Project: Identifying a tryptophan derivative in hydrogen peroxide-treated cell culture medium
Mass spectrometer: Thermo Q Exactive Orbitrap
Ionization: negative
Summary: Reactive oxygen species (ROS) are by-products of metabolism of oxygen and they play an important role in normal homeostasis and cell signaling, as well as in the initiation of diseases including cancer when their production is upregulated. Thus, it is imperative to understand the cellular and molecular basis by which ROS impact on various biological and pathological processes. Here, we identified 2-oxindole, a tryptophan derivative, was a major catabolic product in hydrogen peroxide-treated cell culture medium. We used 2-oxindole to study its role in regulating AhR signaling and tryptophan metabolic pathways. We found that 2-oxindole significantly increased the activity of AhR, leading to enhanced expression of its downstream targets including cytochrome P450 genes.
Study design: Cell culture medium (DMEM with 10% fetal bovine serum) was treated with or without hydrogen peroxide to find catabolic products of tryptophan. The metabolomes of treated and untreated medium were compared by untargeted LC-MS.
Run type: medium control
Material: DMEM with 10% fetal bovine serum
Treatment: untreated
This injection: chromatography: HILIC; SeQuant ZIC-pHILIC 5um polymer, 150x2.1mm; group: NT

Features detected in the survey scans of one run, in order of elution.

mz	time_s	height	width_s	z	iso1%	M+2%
93.0447	660	5.2e4	16	-	-	-
269.1009	660	4.5e4	10	-	-	-
194.9052	660	4.4e4	13	-	-	-
174.9540	660	3.2e4	18	-	-	-
100.0556	660	2.6e4	20	-	-	-
320.0293	660	2.5e4	14	-	-	-
331.1137	660	2.3e4	11	-	-	-
340.1251	660	2.2e4	9	-	-	-
343.1370	661	1.8e5	12	1	7	-
82.9530	661	1.4e5	24	-	-	-
141.0160	661	1.3e5	14	-	-	-
154.9464	661	7.7e4	16	-	-	-
293.0103	661	7.4e4	22	-	-	-
139.9836	661	6.6e4	14	-	-	-
237.0743	661	6.1e4	17	-	-	-
173.9567	661	4.3e4	16	-	-	-
84.9501	661	4.1e4	23	-	-	-
381.1018	661	4.0e4	11	-	-	-
201.0374	661	3.5e4	15	-	-	-
337.0390	661	3.4e4	15	-	-	-
416.1413	661	3.3e4	14	-	-	-
239.0226	661	2.7e4	14	-	-	-
125.0233	661	2.5e4	33	-	-	-
141.0034	662	1.2e5	14	1	12	15
267.0852	662	1.2e5	12	1	9	-
91.0389	662	7.1e4	20	-	-	-
149.0445	662	6.6e4	14	-	-	-
215.0901	662	6.1e4	5	-	-	-
94.9631	662	5.4e4	15	-	-	-
155.0584	662	5.1e4	16	-	-	-
186.0513	662	4.2e4	12	-	-	-
154.0965	662	4.1e4	6	-	-	-
95.0127	662	4.0e4	16	-	-	-
154.0273	662	3.7e4	12	-	-	-
270.0953	662	3.5e4	12	-	-	-
219.0336	662	3.4e4	11	-	-	-
295.0071	662	3.0e4	20	-	-	-
156.9810	662	2.8e4	17	-	-	-
335.0651	662	2.7e4	12	-	-	-
118.0791	662	2.2e4	16	-	-	-
93.0178	663	4.6e4	20	-	-	-
170.9960	663	4.3e4	28	-	-	-
547.1696	663	3.1e4	9	-	-	-
94.9965	665	6.5e4	6	-	-	-
323.1104	665	5.3e4	8	-	-	-
348.1046	665	3.8e4	7	-	-	-
156.0656	665	3.4e4	29	-	-	-
328.0586	665	3.0e4	10	-	-	-
250.0438	665	2.9e4	6	-	-	-
111.0077	665	2.8e4	13	-	-	-
205.0519	665	2.7e4	16	-	-	-
332.1221	665	2.6e4	8	-	-	-
228.0490	665	2.5e4	7	-	-	-
146.0266	666	2.0e5	5	-	-	-
366.1092	666	1.4e5	10	-	-	-
361.0075	666	1.3e5	14	-	-	-
325.1255	666	6.2e4	10	-	-	-
228.0616	666	5.6e4	10	-	-	-
95.9750	666	5.6e4	10	-	-	-
360.0112	666	3.9e4	12	-	-	-
240.0618	666	3.6e4	10	-	-	-
204.0169	666	3.4e4	12	-	-	-
329.0558	666	3.2e4	11	-	-	-
99.0440	666	2.7e4	15	-	-	-
114.9368	666	2.6e4	29	-	-	-
159.0296	666	2.4e4	35	-	-	-
404.0998	666	2.3e4	6	-	-	-
223.7980	666	2.2e4	51	-	-	-
84.0080	667	2.1e5	213	-	-	-
277.0606	667	7.5e4	9	-	-	-
383.1007	667	4.0e4	11	-	-	-
281.9778	667	3.1e4	8	-	-	-
314.1103	667	2.7e4	12	-	-	-
208.0328	667	2.4e4	12	-	-	-
310.1399	667	2.4e4	11	-	-	-
144.0769	667	2.1e4	12	-	-	-
146.1541	669	1.4e5	9	-	-	-
462.1615	669	6.0e4	11	-	-	-
182.0348	669	5.5e4	8	-	-	-
153.0322	669	4.9e4	9	-	-	-
301.1284	669	4.5e4	9	-	-	-
484.1561	669	3.5e4	6	-	-	-
357.1472	669	3.1e4	11	-	-	-
382.0487	669	2.8e4	9	-	-	-
478.1388	669	2.5e4	6	-	-	-
221.8001	669	2.5e4	49	-	-	-
331.0813	669	2.2e4	8	-	-	-
308.1118	669	2.1e4	6	-	-	-
167.0429	669	2.1e4	11	-	-	-
440.1096	671	4.5e4	8	-	-	-
462.1045	671	2.8e4	7	-	-	-
299.0249	671	2.3e4	10	-	-	-
288.0881	671	2.1e4	11	-	-	-
128.0206	671	2.1e4	12	-	-	-
186.0381	672	1.9e5	12	1	12	13
202.0158	672	1.7e5	12	-	-	-
102.0680	672	1.6e5	11	-	-	-
169.0114	672	8.9e4	12	-	-	-
127.0502	672	7.0e4	12	-	-	-
126.0316	672	5.0e4	15	-	-	-
331.0722	672	4.8e4	11	-	-	-
209.0540	672	3.7e4	12	-	-	-
184.0140	672	3.7e4	12	-	-	-
279.0769	672	3.6e4	12	-	-	-
225.9990	672	3.2e4	16	-	-	-
214.8323	672	3.1e4	40	-	-	-
85.0414	672	3.1e4	11	-	-	-
456.0877	672	2.9e4	6	-	-	-
146.0270	674	1.7e5	11	-	-	-
230.0409	674	1.1e5	12	-	-	-
315.0946	674	8.0e4	14	-	-	-
132.0557	674	5.7e4	6	-	-	-
110.0367	674	5.7e4	12	-	-	-
431.0913	674	5.5e4	9	-	-	-
174.5600	674	4.7e4	6	-	-	-
418.0583	674	4.5e4	6	-	-	-
145.0511	674	4.4e4	13	-	-	-
466.1246	674	3.1e4	9	-	-	-
128.0733	674	3.0e4	12	-	-	-
181.9971	674	2.8e4	9	-	-	-
309.0296	674	2.8e4	8	-	-	-
315.0640	674	2.6e4	6	-	-	-
418.0012	674	2.5e4	7	-	-	-
286.9781	674	2.3e4	6	-	-	-
158.1258	674	2.3e4	20	-	-	-
299.9691	674	2.2e4	9	-	-	-
125.0033	675	1.3e5	12	-	-	-
163.9990	675	8.7e4	9	-	-	-
167.9963	675	8.7e4	10	-	-	-
499.0527	675	4.9e4	6	-	-	-
93.9719	675	4.7e4	9	-	-	-
375.9502	675	4.5e4	11	-	-	-
96.9590	675	4.3e4	35	-	-	-
195.0292	675	4.1e4	12	-	-	-
200.0558	675	3.8e4	17	-	-	-
163.9864	675	3.5e4	9	-	-	-
197.9748	675	3.4e4	11	-	-	-
106.9797	675	2.5e4	9	-	-	-
207.9891	675	2.5e4	6	-	-	-
293.0428	677	8.7e4	11	-	-	-
149.9854	677	7.5e4	12	-	-	-
93.0178	677	5.6e4	22	-	-	-
201.0529	677	4.4e4	17	-	-	-
146.0820	677	3.6e4	7	-	-	-
298.9721	677	2.9e4	11	-	-	-
272.0577	678	1.3e5	8	-	-	-
294.0397	678	1.2e5	7	-	-	-
432.0883	678	1.1e5	14	-	-	-
271.0607	678	9.3e4	9	-	-	-
316.0910	678	5.4e4	7	-	-	-
341.1093	678	3.3e4	10	-	-	-
258.0514	678	2.7e4	9	-	-	-
304.1151	680	1.2e5	10	-	-	-
166.0170	680	5.7e4	14	-	-	-
114.9369	680	2.2e4	12	-	-	-
305.1122	681	1.6e5	12	-	-	-
114.9352	681	1.2e5	106	-	-	-
202.9999	681	8.7e4	16	-	-	-
146.1412	681	8.2e4	14	-	-	-
455.1243	681	5.8e4	9	-	-	-
248.0904	681	4.4e4	13	-	-	-
193.0347	681	3.8e4	15	-	-	-
306.1093	681	3.6e4	9	-	-	-
259.0355	681	3.3e4	8	-	-	-
317.0624	681	3.2e4	11	-	-	-
145.9809	681	2.9e4	9	-	-	-
133.8861	681	2.4e4	30	-	-	-
316.0781	683	1.5e5	9	1	11	-
107.0654	683	1.4e5	13	-	-	-
186.0250	683	1.1e5	14	-	-	-
317.0751	683	8.6e4	9	-	-	-
294.0962	683	7.8e4	13	-	-	-
315.0812	683	5.9e4	12	-	-	-
247.0934	683	5.0e4	11	-	-	-
295.0932	683	4.6e4	12	-	-	-
905.0548	683	3.4e4	12	-	-	-
316.0655	683	3.2e4	9	-	-	-
628.5215	683	3.2e4	27	-	-	-
188.0228	683	3.1e4	13	-	-	-
189.0398	683	3.0e4	22	-	-	-
149.0656	683	2.7e4	16	-	-	-
100.5636	683	2.2e4	20	-	-	-
134.0481	684	1.4e5	9	-	-	-
151.0554	684	1.3e5	11	-	-	-
335.1260	684	9.0e4	11	-	-	-
202.0028	684	8.0e4	9	-	-	-
476.1656	684	7.3e4	8	-	-	-
318.0960	684	6.9e4	9	-	-	-
294.0514	684	6.0e4	9	-	-	-
286.0471	684	4.9e4	150	-	-	-
151.0615	684	4.5e4	16	-	-	-
293.0992	684	4.1e4	11	-	-	-
469.1272	684	3.8e4	9	-	-	-
186.9974	684	3.2e4	13	-	-	-
226.2667	684	3.2e4	17	-	-	-
154.0630	684	3.2e4	16	-	-	-
88.3860	684	2.7e4	16	-	-	-
184.0010	684	2.2e4	9	-	-	-
78.2935	684	2.2e4	26	-	-	-
243.9886	686	1.9e5	6	-	-	-
96.9509	686	1.9e5	6	-	-	-
218.0350	686	1.8e5	14	-	-	-
125.8980	686	1.5e5	55	-	-	-
187.0222	686	1.2e5	14	-	-	-
352.0912	686	1.2e5	11	-	-	-
478.1592	686	1.1e5	9	1	23	-
147.1391	686	1.1e5	14	-	-	-
129.0183	686	9.7e4	14	-	-	-
512.1790	686	7.3e4	11	-	-	-
661.2281	686	5.9e4	6	-	-	-
129.0044	686	4.6e4	18	-	-	-
103.0327	686	4.3e4	11	-	-	-
78.9705	686	4.1e4	17	-	-	-
244.2673	686	3.9e4	14	-	-	-
78.9451	686	3.9e4	18	-	-	-
279.3419	686	3.8e4	11	-	-	-
102.0361	686	3.8e4	9	-	-	-
241.9299	686	3.8e4	8	-	-	-
628.5109	686	3.7e4	11	-	-	-
512.1912	686	3.1e4	9	-	-	-
152.0244	686	2.9e4	13	-	-	-
128.0077	686	2.9e4	11	-	-	-
408.0867	686	2.8e4	11	-	-	-
97.0203	686	2.6e4	10	-	-	-
407.0896	686	2.1e4	11	-	-	-
243.0751	688	2.1e5	12	-	-	-
96.9857	688	2.1e5	11	-	-	-
244.1275	688	2.0e5	13	-	-	-
123.9920	688	1.7e5	8	-	-	-
226.0483	688	1.3e5	14	-	-	-
182.1021	688	1.2e5	14	-	-	-
80.9641	688	1.2e5	376	-	-	-
513.1755	688	1.0e5	8	-	-	-
351.0941	688	9.3e4	11	-	-	-
696.2433	688	8.6e4	10	-	-	-
660.2299	688	8.3e4	11	-	-	-
278.0466	688	7.4e4	14	-	-	-
245.0561	688	7.3e4	17	-	-	-
132.0422	688	5.9e4	14	-	-	-
200.0687	688	4.8e4	10	-	-	-
222.0383	688	4.5e4	20	-	-	-
183.0551	688	4.4e4	14	-	-	-
157.1303	688	3.6e4	16	-	-	-
905.0655	688	3.5e4	11	-	-	-
337.1286	688	3.3e4	12	-	-	-
226.2691	688	3.2e4	16	-	-	-
246.2157	688	3.2e4	8	-	-	-
353.5433	688	3.1e4	20	-	-	-
146.9770	688	3.0e4	16	-	-	-
461.7698	688	3.0e4	26	-	-	-
136.9611	688	2.5e4	21	-	-	-
100.5641	688	2.2e4	17	-	-	-
99.0440	688	2.2e4	10	-	-	-
220.0320	689	7.6e4	11	-	-	-
131.0469	689	5.9e4	14	-	-	-
131.0452	689	5.6e4	16	-	-	-
695.2463	689	5.3e4	10	-	-	-
610.1927	689	5.2e4	10	-	-	-
306.0514	689	4.6e4	11	-	-	-
149.0485	689	3.9e4	8	-	-	-
97.6349	689	3.0e4	13	-	-	-
186.9986	689	3.0e4	15	-	-	-
208.0225	689	2.6e4	13	-	-	-
243.8522	689	2.3e4	17	-	-	-
96.9861	691	2.0e5	8	-	-	-
182.1033	691	1.1e5	8	-	-	-
130.0499	691	8.5e4	11	-	-	-
266.0411	691	5.7e4	15	-	-	-
461.1134	691	5.7e4	15	-	-	-
78.9708	691	4.1e4	10	-	-	-
124.9999	691	3.7e4	14	-	-	-
78.9454	691	3.6e4	20	-	-	-
140.0707	691	2.2e4	51	-	-	-
180.9512	692	9.2e4	18	-	-	-
449.1077	692	7.4e4	14	-	-	-
322.0365	692	6.9e4	15	-	-	-
266.0284	692	5.0e4	16	-	-	-
180.9750	692	5.0e4	16	-	-	-
152.9261	692	4.6e4	18	-	-	-
238.0160	692	3.9e4	21	-	-	-
154.0265	692	3.8e4	15	-	-	-
135.0307	692	3.3e4	6	-	-	-
242.0797	692	3.3e4	11	-	-	-
159.0289	692	3.2e4	17	-	-	-
272.0542	694	1.4e5	12	-	-	-
96.9854	694	1.2e5	10	-	-	-
182.0130	694	1.0e5	15	-	-	-
174.9461	694	8.2e4	18	-	-	-
133.0532	694	7.0e4	6	-	-	-
93.0335	694	6.7e4	642	-	-	-
284.0392	694	4.3e4	17	-	-	-
212.8342	694	3.2e4	41	-	-	-
405.1049	694	2.1e4	11	-	-	-
136.0362	695	1.2e5	6	-	-	-
94.9626	695	6.8e4	22	-	-	-
136.9485	695	6.1e4	17	-	-	-
118.9505	695	5.3e4	16	-	-	-
91.0050	695	2.6e4	44	-	-	-
91.0389	696	7.5e4	21	-	-	-
559.0624	696	7.0e4	11	-	-	-
558.0658	696	5.4e4	11	-	-	-
560.0591	696	4.4e4	13	-	-	-
132.9981	698	2.0e5	13	-	-	-
133.0533	698	1.8e5	6	-	-	-
316.0934	698	1.5e5	10	1	12	-
300.0491	698	1.5e5	18	-	-	-
315.0965	698	1.4e5	10	-	-	-
145.0505	698	9.5e4	4	-	-	-
137.0103	698	7.9e4	13	-	-	-
137.0682	698	6.7e4	13	-	-	-
320.1069	698	6.7e4	12	-	-	-
133.1098	698	3.4e4	10	-	-	-
216.0126	698	2.4e4	39	-	-	-
136.0362	699	1.6e5	9	-	-	-
247.0392	699	6.3e4	12	-	-	-
119.0160	699	6.0e4	13	-	-	-
159.0216	699	5.2e4	12	-	-	-
173.0064	699	4.3e4	12	-	-	-
338.0756	699	4.0e4	10	-	-	-
289.0438	699	3.7e4	9	-	-	-
132.9431	699	3.3e4	9	-	-	-
337.0785	699	2.9e4	8	-	-	-
132.1119	699	2.7e4	10	-	-	-
187.9870	699	2.5e4	10	-	-	-
155.0083	701	1.4e5	12	-	-	-
154.0112	701	1.1e5	12	-	-	-
115.0156	701	1.0e5	16	-	-	-
114.0186	701	1.0e5	16	-	-	-
288.0468	701	5.2e4	9	-	-	-
119.0291	701	3.5e4	16	-	-	-
188.9841	701	3.1e4	12	-	-	-
287.0500	701	2.1e4	10	-	-	-
136.0505	702	2.0e5	13	-	-	-
121.0509	702	1.9e5	13	-	-	-
120.0556	702	1.4e5	14	-	-	-
108.0192	702	1.4e5	14	-	-	-
150.0663	702	1.3e5	14	-	-	-
82.0399	702	1.2e5	14	-	-	-
149.0459	702	1.1e5	13	-	-	-
123.0553	702	9.3e4	14	-	-	-
138.0662	702	8.7e4	13	-	-	-
177.0773	702	8.7e4	14	-	-	-
95.0240	702	8.5e4	13	-	-	-
354.0727	702	7.7e4	12	-	-	-
190.0727	702	7.5e4	14	-	-	-
82.0287	702	7.2e4	31	-	-	-
202.0728	702	6.8e4	14	-	-	-
144.0557	702	6.0e4	13	-	-	-
211.0008	702	5.8e4	14	-	-	-
173.0825	702	5.6e4	13	-	-	-
136.0426	702	4.7e4	14	-	-	-
214.0728	702	4.2e4	11	-	-	-
117.0195	702	4.1e4	14	-	-	-
96.0556	702	3.7e4	14	-	-	-
213.9911	702	3.6e4	15	-	-	-
174.0777	702	3.5e4	14	-	-	-
257.0908	702	3.5e4	13	-	-	-
170.9648	702	3.1e4	15	-	-	-
100.0393	702	2.9e4	156	-	-	-
212.0937	702	2.8e4	11	-	-	-
185.0820	702	2.6e4	9	-	-	-
199.0731	702	2.6e4	18	-	-	-
120.0192	702	2.5e4	14	-	-	-
113.0345	702	2.4e4	14	-	-	-
139.0502	702	2.3e4	17	-	-	-
164.0456	702	2.2e4	11	-	-	-
252.1001	702	2.2e4	11	-	-	-
122.0349	704	2.0e5	13	-	-	-
133.0507	704	1.8e5	13	-	-	-
157.0511	704	1.4e5	13	-	-	-
110.0349	704	1.3e5	14	-	-	-
186.0777	704	1.3e5	14	-	-	-
159.0667	704	1.3e5	10	-	-	-
130.0400	704	1.3e5	14	-	-	-
118.0400	704	1.1e5	13	-	-	-
175.0618	704	1.1e5	14	-	-	-
105.0447	704	1.0e5	13	-	-	-
90.0087	704	9.0e4	14	-	-	-
162.0663	704	8.4e4	13	-	-	-
121.0397	704	7.9e4	13	-	-	-
189.0775	704	7.7e4	14	-	-	-
187.0619	704	7.4e4	10	-	-	-
198.0779	704	6.3e4	13	-	-	-
172.0621	704	6.2e4	14	-	-	-
216.0885	704	6.1e4	11	-	-	-
146.0713	704	6.0e4	13	-	-	-
160.0506	704	5.6e4	13	-	-	-
158.0463	704	5.4e4	13	-	-	-
305.0410	704	5.3e4	10	-	-	-
173.0460	704	4.9e4	7	-	-	-
210.0779	704	4.9e4	13	-	-	-
116.0243	704	4.7e4	13	-	-	-
213.0889	704	4.4e4	15	-	-	-
162.0776	704	4.0e4	14	-	-	-
152.0455	704	4.0e4	14	-	-	-
200.0935	704	3.8e4	14	-	-	-
225.0889	704	3.8e4	14	-	-	-
228.0888	704	3.8e4	11	-	-	-
188.0570	704	3.8e4	17	-	-	-
166.0613	704	3.7e4	14	-	-	-
